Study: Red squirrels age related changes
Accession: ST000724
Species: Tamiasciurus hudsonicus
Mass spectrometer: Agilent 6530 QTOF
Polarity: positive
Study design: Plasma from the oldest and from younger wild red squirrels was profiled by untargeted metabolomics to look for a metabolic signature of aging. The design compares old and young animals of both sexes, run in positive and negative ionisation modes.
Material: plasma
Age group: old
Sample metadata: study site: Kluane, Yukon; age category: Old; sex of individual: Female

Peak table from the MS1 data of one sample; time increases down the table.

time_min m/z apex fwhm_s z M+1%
26.33 744.789 6.6e3 5 1 52
26.33 167.021 6.0e3 17 - -
26.33 916.008 3.4e3 15 - -
26.33 766.787 2.9e3 5 1 51
26.33 925.043 2.9e3 17 - -
26.34 901.983 1.9e4 17 1 55
26.34 141.964 1.2e4 17 - -
26.34 929.018 9.8e3 17 1 69
26.34 931.982 8.5e3 9 1 66
26.34 878.979 7.5e3 17 - -
26.34 879.990 7.2e3 19 1 55
26.34 133.932 4.9e3 36 - -
26.34 126.987 4.6e3 52 - -
26.34 910.003 4.5e3 16 - -
26.34 74.087 3.6e3 14 - -
26.34 690.791 3.2e3 6 - -
26.34 892.982 3.1e3 13 - -
26.34 827.925 2.8e3 5 - -
26.35 897.959 1.5e4 9 - -
26.35 908.026 1.1e4 4 - -
26.35 670.737 9.9e3 6 - -
26.35 174.971 8.5e3 17 - -
26.35 370.427 6.1e3 17 - -
26.35 934.012 6.0e3 18 - -
26.35 917.990 5.5e3 8 - -
26.35 907.013 4.7e3 17 - -
26.35 697.767 4.7e3 7 - -
26.35 689.750 2.9e3 3 - -
26.38 186.982 1.6e4 3 - -
26.38 927.744 1.4e4 5 - -
26.38 936.751 6.5e3 3 - -
26.38 689.572 3.6e3 3 - -
26.38 914.737 3.5e3 2 - -
26.38 690.610 3.2e3 3 - -
26.38 167.010 6.3e3 3 - -
26.38 932.714 5.7e3 3 - -
26.38 915.744 3.3e3 3 - -
26.38 143.032 3.2e3 7 - -
26.38 727.574 3.0e3 2 - -
26.38 214.987 2.9e3 3 - -
26.38 185.109 2.9e3 2 - -
26.38 147.954 2.8e3 3 - -
26.39 145.954 1.7e4 3 - -
26.39 929.756 7.1e3 3 - -
26.39 921.749 6.9e3 3 - -
26.39 895.754 6.3e3 3 - -
26.39 101.965 5.6e3 3 - -
26.39 933.743 5.6e3 3 - -
26.39 892.737 3.7e3 3 - -
26.39 784.586 3.2e3 3 - -
26.39 782.582 3.1e3 3 - -
26.39 938.756 2.9e3 3 1 73
26.40 877.729 1.3e4 3 1 65
26.40 908.771 7.8e3 3 - -
26.40 917.727 7.5e3 3 - -
26.40 922.777 5.7e3 3 - -
26.40 142.990 5.0e3 3 - -
26.40 909.559 4.7e3 12 - -
26.40 756.593 4.6e3 3 - -
26.40 874.785 4.1e3 3 - -
26.40 627.538 3.3e3 3 1 55
26.40 205.987 3.1e3 3 - -
26.40 98.962 3.1e3 3 - -
26.40 135.930 3.0e3 22 - -
26.40 759.581 2.8e3 3 - -
26.40 305.021 2.8e3 3 - -
26.43 908.026 1.1e4 3 1 66
26.43 929.017 9.7e3 4 1 73
26.43 922.274 7.2e3 3 - -
26.43 906.016 6.5e3 2 - -
26.43 898.959 1.2e4 2 - -
26.43 917.986 8.8e3 3 - -
26.43 782.794 3.3e3 3 - -
26.44 605.465 4.3e3 4 - -
26.46 786.605 6.3e3 13 - -
26.46 143.030 3.8e3 13 - -
26.47 167.010 7.3e3 13 - -
26.47 841.653 3.6e3 9 1 37
26.48 605.315 7.5e3 7 1 43
26.48 406.796 5.5e3 6 2 58
26.48 825.646 4.3e3 10 1 43
26.48 808.587 4.9e3 7 - -
26.48 862.630 4.8e3 7 1 70
26.48 777.627 2.9e3 8 - -
26.49 145.954 1.6e4 13 - -
26.49 413.312 9.0e3 7 2 56
26.49 840.648 6.2e3 5 - -
26.49 882.591 5.3e3 7 1 71
26.49 915.563 3.0e3 6 1 68
26.49 803.633 2.8e3 7 - -
26.50 142.990 4.9e3 13 - -
26.50 846.633 3.3e3 4 - -
26.50 867.622 3.1e3 3 - -
26.51 824.652 6.1e3 9 - -
26.51 591.498 6.1e3 7 1 44
26.52 385.773 7.0e3 7 2 46
26.52 804.595 3.0e3 6 1 77
26.53 782.595 6.4e3 9 1 56
26.53 140.995 1.3e4 13 - -
26.54 101.965 5.7e3 13 - -
26.55 910.727 3.7e3 7 - -
26.55 758.577 3.1e3 13 - -
26.56 159.982 5.7e3 13 - -
26.56 929.750 5.6e3 13 1 63
26.56 846.748 4.2e3 10 - -
26.56 98.961 3.2e3 13 - -
26.56 959.736 3.2e3 13 - -
26.56 892.731 3.1e3 13 - -
26.57 897.699 1.4e4 13 - -
26.57 917.722 1.0e4 13 1 62
26.57 173.961 7.1e3 13 - -
26.57 182.970 5.6e3 13 - -
26.57 629.516 5.5e3 5 1 46
26.57 936.743 4.5e3 13 - -
26.57 914.742 3.3e3 8 - -
26.57 880.747 3.1e3 9 1 88
26.58 667.529 1.5e4 8 1 48
26.58 99.969 1.5e4 13 - -
26.58 877.725 1.0e4 13 - -
26.58 907.766 1.0e4 13 - -
26.58 894.749 6.9e3 9 - -
26.58 876.718 3.8e3 7 - -
26.58 923.769 3.7e3 13 1 63
26.58 961.745 3.6e3 10 - -
26.58 642.569 2.9e3 5 1 50
26.58 924.031 3.7e3 3 - -
26.59 995.662 7.3e3 6 1 73
26.59 890.712 3.8e3 9 - -
26.59 780.580 3.7e3 6 1 58
26.59 903.745 3.5e3 9 - -
26.60 138.972 3.9e3 18 - -
26.60 896.757 3.6e3 10 - -
26.61 790.636 1.7e4 7 1 62
26.62 812.617 1.2e4 6 - -
26.62 808.591 4.3e3 6 - -
26.63 186.981 1.5e4 13 - -
26.63 692.534 8.9e3 6 1 32
26.63 832.643 2.9e3 4 2 76
26.63 426.320 1.5e4 5 2 61
26.63 908.615 9.3e3 4 - -
26.63 910.648 3.8e3 2 - -
26.64 141.959 1.3e4 13 - -
26.64 893.667 4.8e3 3 - -
26.64 113.975 4.3e3 37 - -
26.65 691.530 1.7e4 6 - -
26.65 889.709 5.5e3 13 - -
26.65 436.306 3.1e3 4 - -
26.68 837.911 1.3e4 4 - -
26.68 787.876 8.2e3 5 - -
26.68 812.842 6.9e3 5 - -
26.68 917.985 5.6e3 28 1 61
26.68 605.628 2.9e3 7 - -
26.68 99.965 1.4e4 28 - -
26.68 668.716 6.8e3 3 - -
26.69 898.966 8.0e3 14 - -
26.69 756.795 5.0e3 6 1 55
26.69 808.813 3.8e3 12 - -
26.70 145.960 1.6e4 28 - -
26.70 141.000 1.2e4 28 - -
26.70 925.044 3.2e3 26 - -
26.71 923.037 6.6e3 28 - -
26.71 937.023 5.1e3 28 1 93
26.71 775.849 3.4e3 8 - -
26.72 101.960 6.0e3 28 - -
26.72 846.989 3.3e3 12 - -
26.73 897.960 1.3e4 15 - -
26.73 928.009 1.2e4 26 1 66
26.73 668.752 7.9e3 5 - -
26.73 182.987 5.7e3 7 - -
26.73 866.939 3.9e3 7 - -
26.73 936.013 7.3e3 27 - -
26.73 627.698 3.3e3 5 - -
26.73 892.987 3.1e3 26 - -
26.73 926.006 2.8e3 6 - -
26.74 791.840 8.4e3 13 1 57
26.74 828.894 7.5e3 9 1 52
26.74 960.015 4.3e3 28 - -
26.74 909.819 3.9e3 7 - -
26.75 820.888 3.3e3 11 1 61
26.75 907.017 3.2e3 27 - -
26.77 627.706 3.6e3 5 - -
26.77 961.019 3.1e3 28 - -
26.78 749.753 6.1e3 13 1 58
26.78 305.070 3.0e3 17 - -
26.78 612.710 1.2e4 6 1 51
26.78 914.975 9.0e3 12 - -
26.78 313.328 3.3e3 6 - -
26.78 626.730 2.8e3 7 - -
26.79 317.296 4.6e3 6 2 48
26.79 206.009 3.1e3 26 - -
26.80 759.795 2.8e3 9 - -
26.81 913.955 1.3e4 18 - -
26.81 681.688 4.5e3 4 1 46
26.81 775.835 2.9e3 11 - -
26.82 174.971 8.2e3 28 - -
26.82 159.992 6.2e3 28 - -
26.82 182.986 6.1e3 11 - -
26.82 155.011 3.5e3 28 - -
26.83 930.023 6.9e3 28 - -
26.83 839.883 6.4e3 9 1 56
26.83 897.012 4.6e3 28 - -
26.83 838.868 1.2e4 11 - -
26.83 824.886 6.8e3 9 1 65
26.84 608.751 4.9e3 7 1 52
26.85 630.741 1.0e4 7 1 43
26.85 655.697 3.3e3 7 1 50
26.86 903.000 8.9e3 12 - -
26.86 590.733 3.2e3 7 1 53
26.86 910.814 2.9e3 22 - -
26.87 891.982 3.7e3 24 - -
26.88 895.006 9.8e3 28 1 79
26.88 782.813 7.0e3 9 1 55
26.88 893.980 5.2e3 26 - -
26.89 142.995 5.3e3 28 - -
26.90 669.734 1.5e4 25 1 46
26.90 673.761 3.5e3 15 - -
26.91 98.957 3.6e3 28 - -
26.92 666.808 6.4e3 8 - -
26.92 911.028 3.0e3 6 - -
26.93 688.797 9.6e3 7 1 49
26.93 169.996 6.3e3 28 - -
26.95 800.874 1.9e4 9 1 59
26.95 877.975 1.6e4 27 - -
26.95 176.967 5.6e3 28 - -
26.95 887.952 3.6e3 25 - -
26.96 822.873 4.6e3 6 - -
26.96 931.047 4.1e3 27 - -
26.96 909.810 4.0e3 19 - -
26.97 903.008 8.4e3 15 - -
26.98 695.758 1.5e4 25 1 55
26.98 758.807 1.5e4 9 1 51
26.98 780.797 4.4e3 8 1 61
26.98 167.022 6.4e3 28 - -
26.98 110.007 3.2e3 81 - -
26.98 135.930 3.1e3 28 - -
26.99 697.770 5.1e3 27 1 41
26.99 924.032 5.0e3 28 - -
26.99 133.933 4.5e3 28 - -
26.99 138.976 4.1e3 28 - -
26.99 74.088 3.4e3 28 - -
26.99 932.988 3.4e3 25 - -
27.00 671.749 1.4e4 25 1 49
27.00 878.978 9.4e3 29 - -
27.00 876.965 9.2e3 28 - -
27.00 954.027 3.0e3 26 1 75
27.01 369.423 1.8e4 28 1 33
27.01 911.018 3.7e3 18 - -
27.01 609.150 3.0e3 28 - -
27.02 890.979 5.5e3 27 - -
27.02 931.995 5.0e3 28 - -
27.03 839.932 7.0e3 7 1 64
27.03 726.833 4.6e3 13 1 56
27.03 850.916 2.9e3 12 - -
27.03 875.961 1.5e4 27 - -
27.03 882.003 5.6e3 28 1 59
27.03 880.994 4.7e3 28 - -
27.03 215.012 2.8e3 28 - -
27.04 705.758 7.2e3 9 - -
27.04 962.026 7.2e3 28 1 63
27.04 911.007 4.0e3 6 - -
27.05 922.274 8.8e3 29 - -
27.05 889.974 8.5e3 28 - -
27.05 786.821 7.5e3 28 - -
27.06 879.989 8.6e3 28 - -
27.06 143.036 6.3e3 6 - -
27.06 927.007 3.5e3 28 - -
27.06 960.237 3.3e3 28 - -
27.07 601.490 4.7e3 6 1 41
27.07 167.078 2.9e3 22 - -
27.07 964.032 2.8e3 27 1 48
27.08 789.892 6.3e3 6 1 54
27.08 763.387 3.2e3 6 - -
27.09 339.351 1.6e4 5 1 23
27.09 652.756 5.0e3 5 1 58
27.09 914.987 5.0e3 5 - -
27.09 760.798 4.2e3 28 1 54
27.09 702.684 3.8e3 3 - -
27.10 865.968 9.7e3 26 - -
27.10 716.662 6.3e3 4 - -
27.10 873.954 5.1e3 10 1 68
27.10 827.937 4.6e3 28 1 62
27.10 706.701 2.8e3 2 - -
27.11 666.778 1.6e4 5 - -
27.11 330.309 1.0e4 5 2 47
27.11 621.703 7.0e3 5 1 41
27.11 842.901 6.9e3 5 1 65
27.11 926.002 4.7e3 21 - -
27.11 627.697 4.2e3 17 1 50
27.11 939.995 4.1e3 24 - -
27.11 659.674 3.4e3 5 - -
27.12 905.013 7.3e3 13 - -
27.12 701.677 6.6e3 5 - -
27.12 914.967 5.9e3 2 - -
27.12 934.007 5.3e3 28 - -
27.12 911.000 4.3e3 4 - -
27.12 677.646 3.6e3 5 1 62
27.14 694.550 5.7e3 4 - -
27.14 810.601 2.9e3 40 1 62
27.14 787.621 2.9e3 14 - -
27.15 851.711 1.0e4 26 - -
27.16 914.967 6.5e3 2 - -
27.18 182.971 5.7e3 49 - -
27.18 922.771 4.1e3 3 - -
27.18 809.582 3.0e3 7 - -
27.19 940.733 3.0e3 25 - -
27.19 205.988 3.0e3 49 - -
27.19 823.669 1.4e4 7 1 56
27.19 902.764 7.6e3 13 - -
27.19 927.758 6.6e3 25 1 68
27.19 961.745 6.4e3 49 1 67
27.19 420.321 5.8e3 8 2 48
27.19 726.640 3.2e3 12 1 58
27.20 876.720 8.9e3 44 - -
27.20 370.356 4.4e3 49 - -
27.20 923.761 4.0e3 21 - -
27.20 816.692 3.9e3 7 - -
27.20 897.734 3.2e3 9 - -
27.20 931.759 3.2e3 4 - -
27.20 880.743 3.0e3 48 - -
27.20 98.962 2.9e3 49 - -
27.20 918.736 2.9e3 22 - -
27.21 214.988 3.0e3 45 - -
27.23 913.702 1.1e4 20 1 67
27.23 815.699 6.4e3 10 - -
27.23 941.767 3.1e3 13 - -
27.24 894.748 6.2e3 29 - -
27.24 369.352 1.4e4 48 - -
27.27 186.982 1.5e4 49 - -
27.27 889.714 1.0e4 39 - -
27.27 933.731 7.1e3 37 - -
27.28 140.995 1.2e4 49 - -
27.28 159.982 5.7e3 49 - -
27.28 853.720 3.0e3 19 - -
27.29 873.704 7.5e3 26 - -
27.29 891.723 4.4e3 39 - -
27.29 878.731 1.0e4 37 - -
27.29 910.749 6.0e3 48 - -
27.29 909.548 3.6e3 37 - -
27.29 711.575 3.0e3 16 - -
27.31 934.738 4.9e3 32 - -
27.32 145.955 1.6e4 49 - -
27.32 99.969 1.4e4 49 - -
27.32 696.581 6.4e3 30 - -
27.32 101.965 5.5e3 49 - -
27.32 852.713 5.5e3 37 - -
27.33 875.713 1.5e4 49 - -
27.33 890.721 6.4e3 27 - -
27.33 138.972 3.7e3 49 - -
27.34 877.727 1.7e4 40 - -
27.34 827.700 8.1e3 13 1 61
27.34 874.715 4.9e3 27 - -
27.34 926.761 4.9e3 11 - -
27.34 868.718 3.4e3 4 - -
27.35 135.926 3.2e3 49 - -
27.36 671.574 1.5e4 35 1 48
27.36 695.575 1.2e4 27 - -
27.36 174.957 7.6e3 49 - -
27.37 697.590 5.5e3 48 1 50
27.37 924.776 2.8e3 46 - -
27.38 167.011 7.0e3 49 - -
27.39 902.789 7.0e3 35 - -
27.39 865.725 1.1e4 39 - -
27.39 925.735 6.7e3 49 - -
27.40 305.014 2.9e3 7 - -
27.42 788.632 2.8e3 4 - -
27.43 173.962 6.8e3 49 - -
27.43 142.990 5.2e3 49 - -
27.43 673.586 3.6e3 35 - -
27.44 935.741 1.2e4 23 1 65
27.44 931.787 3.1e3 33 - -
27.45 864.648 5.8e3 8 - -
27.46 834.679 6.6e3 8 1 59
27.46 800.641 3.2e3 6 - -
27.47 929.761 6.1e3 49 - -
27.48 676.622 1.1e4 7 1 50
27.48 654.640 9.8e3 8 1 49
27.48 930.795 4.7e3 41 - -
27.48 143.031 4.4e3 43 - -
27.51 939.733 4.5e3 48 - -
27.52 892.694 3.9e3 7 - -
27.53 893.724 5.3e3 41 - -
27.53 814.689 4.7e3 23 - -
27.54 786.644 9.2e3 21 1 65
27.54 631.530 5.8e3 7 1 45
27.54 657.509 3.7e3 7 - -
27.54 827.686 3.3e3 17 - -
27.54 758.589 3.6e3 12 1 63
27.55 176.953 5.2e3 49 - -
27.55 788.627 3.7e3 27 - -
27.55 155.003 3.6e3 49 - -
27.59 608.998 3.4e3 46 - -
27.59 667.669 3.1e3 8 1 52
27.59 695.697 4.5e3 9 - -
27.62 696.695 2.8e3 10 - -
27.64 868.692 8.5e3 12 1 69
27.64 890.713 5.0e3 23 - -
27.64 158.999 3.3e3 33 - -
27.65 911.736 1.2e4 43 - -
27.65 870.743 3.1e3 36 - -
27.65 185.988 3.0e3 49 - -
